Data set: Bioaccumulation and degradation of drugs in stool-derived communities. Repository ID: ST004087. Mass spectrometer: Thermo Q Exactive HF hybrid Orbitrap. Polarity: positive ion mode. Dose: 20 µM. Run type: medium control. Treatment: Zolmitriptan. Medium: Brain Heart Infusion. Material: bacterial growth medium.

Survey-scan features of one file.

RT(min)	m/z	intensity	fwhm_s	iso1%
1.94	604.3344	6.7e5	3	39
1.94	330.1811	4.3e5	3	-
1.94	631.2511	4.2e5	2	-
1.94	338.1825	4.0e5	2	-
1.94	259.1443	3.6e5	2	-
1.95	125.0711	4.3e6	4	6
1.95	303.1703	2.2e6	5	18
1.95	262.0976	1.8e6	2	-
1.95	221.1033	1.6e6	3	-
1.95	392.2546	1.2e6	3	27
1.95	194.1289	7.2e5	4	-
1.95	115.0868	5.2e5	4	-
1.95	574.2865	4.5e5	3	-
1.95	428.2505	4.3e5	3	-
1.95	152.1183	3.7e5	2	-
1.95	342.1810	3.5e5	4	-
1.96	126.0663	3.1e6	1	9
1.96	172.1080	2.2e6	2	-
1.96	239.1754	1.8e6	3	14
1.96	242.1864	1.3e6	2	-
1.96	475.2927	1.1e6	4	28
1.96	151.0866	1.0e6	3	-
1.96	318.2175	5.5e5	2	-
1.96	230.1862	5.5e5	3	-
1.96	248.1394	5.4e5	6	-
1.96	245.1285	5.2e5	4	-
1.96	193.0973	4.7e5	3	-
1.96	443.3231	4.5e5	5	-
1.96	150.0662	4.4e5	3	-
1.96	572.3656	4.2e5	2	-
1.96	225.0846	3.9e5	4	-
1.97	175.0866	2.5e6	2	-
1.97	313.1547	1.4e6	4	23
1.97	215.0485	1.0e6	4	-
1.97	221.0921	7.9e5	4	-
1.97	283.1288	6.7e5	3	-
1.97	184.0968	6.6e5	2	-
1.97	259.1037	6.0e5	2	-
1.97	84.0560	5.3e5	2	-
1.97	390.1760	4.7e5	2	-
1.97	218.0924	3.8e5	5	-
1.97	512.2873	3.7e5	5	-
1.97	208.1557	3.5e5	2	-
1.97	60.0643	1.9e6	9	-
1.97	211.1191	1.3e6	3	-
1.97	298.1146	1.1e6	3	-
1.97	117.1024	9.1e5	2	-
1.97	280.9955	5.0e5	5	-
1.98	402.3075	1.8e6	3	20
1.98	138.1026	8.7e5	2	-
1.98	60.0580	6.9e5	9	-
1.98	177.1386	6.8e5	2	-
1.98	246.1334	4.4e5	5	-
1.98	75.0688	3.6e5	2	-
1.98	152.0819	3.5e5	3	-
1.99	169.0971	3.9e6	2	9
1.99	127.0728	2.2e6	2	-
1.99	200.0918	2.1e6	3	11
1.99	441.3072	1.8e6	5	25
1.99	109.0763	1.5e6	3	-
1.99	303.1339	1.2e6	2	-
1.99	299.1965	1.2e6	4	25
1.99	554.3298	1.0e6	4	28
1.99	147.0553	7.8e5	3	-
1.99	378.1844	7.3e5	2	-
1.99	213.1598	5.4e5	6	-
1.99	148.1080	4.2e5	5	-
1.99	285.1346	4.2e6	2	15
1.99	131.0947	2.8e6	3	-
1.99	473.3448	1.0e6	3	28
1.99	165.1023	8.5e5	3	-
1.99	160.1333	5.5e5	5	-
1.99	231.1451	4.2e5	3	-
2.00	62.7869	3.1e6	2	-
2.00	264.1707	2.9e6	3	11
2.00	252.1473	2.8e6	3	-
2.00	62.7879	2.1e6	2	-
2.00	370.2084	1.8e6	2	19
2.00	231.1128	1.8e6	2	-
2.00	625.3670	1.6e6	2	61
2.00	594.3974	1.5e6	2	43
2.00	169.0608	1.5e6	3	-
2.00	518.2589	1.4e6	3	30
2.00	186.0873	1.4e6	3	-
2.00	552.3757	1.2e6	7	-
2.00	110.0715	1.1e6	2	-
2.00	100.0509	9.9e5	3	-
2.00	273.1599	9.3e5	2	-
2.00	351.0751	8.2e5	2	-
2.00	534.2325	7.4e5	3	-
2.00	839.5230	6.9e5	2	-
2.00	550.1961	6.2e5	3	-
2.00	273.1324	5.9e5	3	-
2.00	137.1414	5.1e5	2	-
2.00	85.0845	4.9e5	3	-
2.00	219.1240	4.5e5	3	-
2.00	124.0672	4.5e5	3	-
2.00	223.1554	4.4e5	2	-
2.00	291.1163	4.0e5	3	-
2.00	366.2366	3.8e5	4	-
2.00	63.0378	3.8e5	2	-
2.00	255.1162	3.6e5	3	-
2.01	210.1125	1.3e6	3	-
2.01	333.1809	1.1e6	3	-
2.01	252.1698	9.2e5	3	-
2.01	99.0556	7.8e5	3	-
2.01	588.4335	7.4e5	2	-
2.01	671.4125	6.9e5	4	47
2.01	271.1442	6.4e5	2	-
2.01	241.1545	6.1e5	4	-
2.01	390.2234	6.1e5	3	-
2.01	198.1601	5.9e5	3	-
2.01	871.4924	4.7e5	3	-
2.01	572.3449	4.6e5	3	-
2.01	184.1444	3.8e5	3	-
2.01	102.0553	3.6e5	14	-
2.01	189.1023	3.6e5	2	-
2.01	81.0452	3.5e5	2	-
2.01	470.2615	3.4e5	6	-
2.01	301.1660	3.3e5	2	-
2.01	139.0866	4.5e6	3	10
2.01	740.4557	3.2e6	2	43
2.01	200.1030	3.0e6	3	-
2.01	247.1189	1.7e6	2	-
2.01	362.1935	1.4e6	3	-
2.01	196.0969	1.1e6	3	-
2.01	217.1296	6.1e5	2	-
2.01	362.2105	5.6e5	3	-
2.01	116.1072	5.3e5	10	-
2.01	215.1025	5.0e5	4	-
2.01	199.1191	4.1e5	2	-
2.02	627.3171	1.5e6	3	23
2.02	239.1391	1.4e6	3	15
2.02	374.1711	1.2e6	4	22
2.02	429.3071	7.6e5	4	-
2.02	310.1875	7.5e5	3	-
2.02	120.0657	6.5e5	15	-
2.02	607.3201	5.5e5	2	-
2.02	612.3508	3.6e5	3	-
2.02	196.1081	3.6e5	3	-
2.02	134.0326	3.5e5	2	-
2.03	489.3649	4.1e6	2	24
2.03	223.0938	4.0e6	2	-
2.03	419.2151	2.7e6	2	-
2.03	61.2958	1.7e6	3	-
2.03	61.2968	1.2e6	3	-
2.03	163.1230	1.1e6	3	-
2.03	328.1657	1.1e6	2	19
2.03	246.1834	9.4e5	3	-
2.03	561.3131	9.0e5	3	-
2.03	584.3210	7.7e5	2	-
2.03	345.1106	6.5e5	3	-
2.03	366.2248	5.8e5	2	-
2.03	165.1135	4.8e5	3	-
2.03	453.2539	4.3e5	5	-
2.03	717.4551	4.3e5	2	-
2.03	453.2821	4.0e5	2	-
2.04	216.0980	2.6e6	4	9
2.04	303.2391	2.5e6	2	13
2.04	287.1421	7.0e5	4	-
2.04	267.1686	6.2e5	3	-
2.04	692.3982	5.5e5	3	33
2.04	233.0590	5.5e5	4	-
2.04	113.0478	5.4e5	2	-
2.04	240.1019	5.1e5	2	-
2.04	199.0714	4.8e5	5	-
2.04	137.0710	4.3e5	3	-
2.04	152.0706	4.0e5	3	-
2.04	540.3757	1.0e6	3	33
2.04	348.1556	9.3e5	3	-
2.04	327.2391	8.3e5	3	-
2.04	531.3292	7.0e5	2	-
2.04	166.1339	6.7e5	5	-
2.04	644.4130	4.9e5	3	43
2.04	259.1288	4.8e5	3	-
2.04	244.0969	4.1e5	2	-
2.04	251.1140	3.8e5	2	-
2.05	452.2506	1.8e6	5	-
2.05	228.1707	1.2e6	3	-
2.05	332.2081	6.9e5	2	-
2.05	228.1229	3.6e5	3	-
2.06	378.2390	3.6e6	3	22
2.06	445.2447	1.3e6	4	47
2.06	249.0905	1.3e6	3	-
2.06	232.1182	1.2e6	3	-
2.06	303.1338	1.0e6	2	-
2.06	401.2760	9.8e5	5	26
2.06	496.3238	9.5e5	2	27
2.06	523.3605	7.1e5	2	-
2.06	126.0775	6.6e5	2	-
2.06	223.1441	5.4e5	5	-
2.06	128.0707	5.1e5	13	-
2.06	417.2499	4.6e5	3	-
2.06	400.2922	3.8e5	6	-
2.06	225.1599	3.7e5	2	-
2.06	98.8298	3.7e5	4	-
2.06	436.2922	3.5e5	2	-
2.06	268.1292	2.0e6	3	14
2.06	498.3289	1.8e6	3	27
2.06	213.1234	1.2e6	3	-
